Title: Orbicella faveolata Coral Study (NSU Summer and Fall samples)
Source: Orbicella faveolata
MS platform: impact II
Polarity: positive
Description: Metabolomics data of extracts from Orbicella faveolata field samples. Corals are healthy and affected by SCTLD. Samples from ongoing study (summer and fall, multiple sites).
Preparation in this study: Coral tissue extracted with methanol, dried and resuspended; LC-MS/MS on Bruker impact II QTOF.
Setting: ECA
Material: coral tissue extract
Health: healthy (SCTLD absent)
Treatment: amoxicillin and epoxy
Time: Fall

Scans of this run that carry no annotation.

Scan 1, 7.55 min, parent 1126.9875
strong (>30%): 86.0958 136.0753 213.1588
medium (5-30%): 70.0648

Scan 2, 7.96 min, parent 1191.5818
strong (>30%): 399.2133 1191.5797
medium (5-30%): 155.0923 382.1861
weak (<5%): 501.2348

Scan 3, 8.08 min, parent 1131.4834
strong (>30%): 86.0959 136.0750 185.1641 213.1590 1127.7429
medium (5-30%): 326.2430 1126.4895 1126.9878

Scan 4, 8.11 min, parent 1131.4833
strong (>30%): 86.0961 136.0753 185.1646 213.1593 1127.7421
medium (5-30%): 215.1395 326.2428 1126.7421
weak (<5%): 284.1239

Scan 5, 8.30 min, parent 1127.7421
strong (>30%): 86.0962 136.0754 185.1650 213.1592
medium (5-30%): 215.1387 326.2440
weak (<5%): 284.1239 439.3303 1122.2396

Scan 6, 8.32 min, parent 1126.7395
strong (>30%): 86.0959 136.0751 1126.7406
medium (5-30%): 185.1646 213.1593 215.1392 326.2429
weak (<5%): 403.1947 1122.2424

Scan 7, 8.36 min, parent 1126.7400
strong (>30%): 86.0960 136.0751 1126.7396
medium (5-30%): 185.1641 213.1596 215.1383 326.2425

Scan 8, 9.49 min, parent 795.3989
strong (>30%): 86.0958 249.1227 277.1175 390.2015 407.2281
medium (5-30%): 131.1173 362.2070 404.1808 501.2339 680.2928 779.3928 786.8861 793.3749
weak (<5%): 666.3124

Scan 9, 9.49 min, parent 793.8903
strong (>30%): 86.0958 249.1226 277.1178 390.2010 407.2285 786.3824
medium (5-30%): 131.1173 362.2075 404.1806 501.2354 666.3101 779.3938
weak (<5%): 293.1476

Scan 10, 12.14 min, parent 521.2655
strong (>30%): 184.0734
medium (5-30%): 104.1069 120.9660 479.1876 497.2003 521.2653
weak (<5%): 79.0544 86.0965

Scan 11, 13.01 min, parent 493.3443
strong (>30%): 104.1070 184.0733
medium (5-30%): 196.0730 493.3453
weak (<5%): 313.2756

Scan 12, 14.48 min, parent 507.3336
strong (>30%): 104.1066 184.0728
medium (5-30%): 86.0961 124.9994
